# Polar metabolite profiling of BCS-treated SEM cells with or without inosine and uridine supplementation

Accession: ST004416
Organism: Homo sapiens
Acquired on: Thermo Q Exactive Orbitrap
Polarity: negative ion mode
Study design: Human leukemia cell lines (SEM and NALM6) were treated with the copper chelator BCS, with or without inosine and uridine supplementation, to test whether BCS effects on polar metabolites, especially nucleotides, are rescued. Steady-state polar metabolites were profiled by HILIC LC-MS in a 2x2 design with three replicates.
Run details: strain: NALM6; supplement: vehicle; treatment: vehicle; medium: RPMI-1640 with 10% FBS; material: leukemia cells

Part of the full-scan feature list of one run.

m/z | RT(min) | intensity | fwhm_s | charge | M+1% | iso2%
114.057 | 2.70 | 9.2e4 | 6 | - | - | -
91.178 | 2.70 | 9.2e4 | 5 | - | - | -
366.970 | 2.72 | 1.4e6 | 18 | - | - | -
150.003 | 2.72 | 5.3e5 | 23 | - | - | -
91.022 | 2.72 | 4.5e5 | 13 | - | - | -
161.991 | 2.72 | 4.3e5 | 29 | - | - | -
109.042 | 2.72 | 4.1e5 | 9 | - | - | -
181.993 | 2.72 | 3.9e5 | 16 | - | - | -
122.008 | 2.72 | 3.2e5 | 26 | - | - | -
198.005 | 2.72 | 2.3e5 | 28 | - | - | -
135.972 | 2.72 | 2.3e5 | 21 | - | - | -
83.025 | 2.72 | 2.0e5 | 18 | - | - | -
200.003 | 2.72 | 1.7e5 | 12 | - | - | -
237.125 | 2.72 | 1.4e5 | 17 | - | - | -
131.037 | 2.72 | 1.4e5 | 6 | - | - | -
490.880 | 2.72 | 1.3e5 | 7 | - | - | -
126.021 | 2.72 | 1.2e5 | 15 | - | - | -
787.537 | 2.72 | 1.1e5 | 8 | - | - | -
139.995 | 2.72 | 1.1e5 | 7 | - | - | -
114.021 | 2.72 | 1.0e5 | 8 | - | - | -
288.975 | 2.72 | 8.3e4 | 7 | - | - | -
150.991 | 2.74 | 6.5e5 | 20 | - | - | -
734.008 | 2.74 | 3.9e5 | 15 | - | - | -
229.145 | 2.74 | 2.3e5 | 31 | - | - | -
229.164 | 2.74 | 1.4e5 | 7 | - | - | -
194.012 | 2.75 | 3.7e5 | 20 | - | - | -
113.026 | 2.75 | 1.8e5 | 16 | - | - | -
288.016 | 2.75 | 1.2e5 | 14 | - | - | -
127.078 | 2.75 | 1.0e5 | 13 | - | - | -
353.049 | 2.77 | 6.5e5 | 14 | 1 | 21 | -
134.049 | 2.77 | 5.5e5 | 17 | - | - | -
201.983 | 2.77 | 5.0e5 | 6 | - | - | -
122.026 | 2.77 | 3.3e5 | 51 | - | - | -
153.032 | 2.77 | 3.1e5 | 14 | - | - | -
152.037 | 2.77 | 1.9e5 | 15 | - | - | -
122.034 | 2.77 | 1.6e5 | 10 | - | - | -
816.543 | 2.77 | 1.5e5 | 12 | - | - | -
790.547 | 2.77 | 1.3e5 | 10 | - | - | -
462.900 | 2.77 | 1.3e5 | 10 | - | - | -
154.016 | 2.79 | 4.1e5 | 28 | - | - | -
